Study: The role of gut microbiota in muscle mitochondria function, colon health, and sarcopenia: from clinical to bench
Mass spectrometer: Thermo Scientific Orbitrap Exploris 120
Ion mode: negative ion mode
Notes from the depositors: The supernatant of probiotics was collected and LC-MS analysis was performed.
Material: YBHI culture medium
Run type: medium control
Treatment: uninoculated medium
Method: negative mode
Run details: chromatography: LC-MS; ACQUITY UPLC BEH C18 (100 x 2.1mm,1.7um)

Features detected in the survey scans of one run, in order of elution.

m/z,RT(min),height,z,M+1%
535.2,4.11,1.8e5,-,-
410.1,4.11,1.7e5,-,-
256.1,4.13,1.6e6,-,-
215.0,4.13,1.4e6,-,-
324.0,4.13,9.3e5,-,-
370.0,4.13,7.0e5,-,-
477.1,4.13,5.5e5,-,-
597.1,4.13,4.6e5,-,-
717.3,4.13,3.9e5,1,54
587.2,4.13,3.8e5,-,-
649.1,4.13,2.7e5,-,-
586.2,4.13,2.4e5,-,-
324.5,4.13,2.4e5,-,-
481.1,4.13,2.4e5,-,-
309.0,4.13,2.2e5,-,-
181.0,4.13,1.9e5,-,-
137.0,4.13,1.7e5,-,-
615.8,4.13,1.7e5,-,-
486.2,4.13,1.4e5,-,-
371.2,4.14,2.4e6,1,19
499.2,4.14,1.1e6,-,-
379.1,4.14,1.0e6,1,16
592.2,4.14,8.1e5,1,29
287.1,4.14,6.2e5,-,-
762.4,4.14,5.7e5,1,48
269.0,4.14,3.8e5,-,-
353.1,4.14,3.8e5,-,-
685.3,4.14,3.7e5,-,-
615.3,4.14,3.3e5,-,-
267.1,4.14,2.1e5,-,-
483.7,4.14,2.0e5,-,-
319.1,4.15,2.2e6,-,-
566.3,4.15,1.9e6,1,21
502.2,4.15,1.9e6,1,22
566.8,4.15,1.1e6,1,9
433.2,4.15,6.5e5,-,-
441.2,4.15,4.9e5,-,-
516.2,4.15,4.7e5,-,-
247.0,4.15,3.7e5,-,-
758.3,4.15,3.0e5,1,44
426.6,4.15,2.9e5,-,-
718.8,4.15,2.7e5,-,-
576.2,4.15,2.7e5,-,-
458.6,4.15,2.5e5,-,-
433.7,4.15,2.4e5,-,-
382.1,4.15,2.3e5,-,-
883.4,4.15,1.9e5,-,-
217.1,4.15,1.9e5,-,-
765.3,4.15,1.8e5,-,-
367.0,4.15,1.7e5,-,-
772.3,4.15,1.7e5,-,-
424.0,4.15,1.6e5,-,-
424.7,4.15,1.5e5,-,-
706.3,4.15,1.5e5,-,-
334.1,4.16,2.2e6,-,-
409.1,4.16,6.9e5,1,17
458.1,4.16,6.5e5,-,-
411.0,4.16,5.5e5,1,32
647.2,4.16,5.5e5,-,-
331.1,4.16,4.6e5,-,-
381.0,4.16,3.6e5,-,-
472.2,4.16,3.3e5,-,-
655.8,4.16,2.8e5,-,-
338.0,4.16,2.5e5,-,-
348.1,4.16,2.4e5,-,-
498.2,4.16,2.3e5,-,-
697.3,4.16,2.2e5,-,-
176.1,4.16,1.9e5,-,-
581.2,4.16,1.9e5,-,-
318.1,4.16,1.9e5,-,-
278.6,4.16,1.5e5,-,-
551.2,4.16,1.4e5,-,-
461.2,4.17,2.5e6,-,-
343.0,4.17,2.1e6,-,-
345.1,4.17,1.3e6,-,-
290.1,4.17,1.3e6,-,-
79.0,4.17,7.9e5,-,-
259.0,4.17,6.1e5,-,-
365.1,4.17,5.9e5,-,-
418.1,4.17,5.5e5,-,-
157.0,4.17,4.7e5,-,-
525.2,4.17,3.3e5,-,-
513.1,4.17,3.1e5,-,-
399.1,4.17,2.8e5,-,-
529.2,4.17,2.0e5,-,-
453.2,4.17,1.7e5,-,-
322.0,4.18,2.7e6,-,-
263.0,4.18,1.4e6,1,13
401.1,4.18,1.1e6,-,-
856.4,4.18,9.3e5,1,50
432.1,4.18,7.0e5,-,-
460.2,4.18,6.5e5,-,-
346.1,4.18,6.1e5,-,-
391.1,4.18,5.9e5,-,-
629.3,4.18,5.6e5,-,-
713.3,4.18,4.1e5,-,-
413.2,4.18,3.8e5,1,42
728.3,4.18,3.6e5,-,-
419.1,4.18,3.5e5,1,43
558.7,4.18,3.0e5,-,-
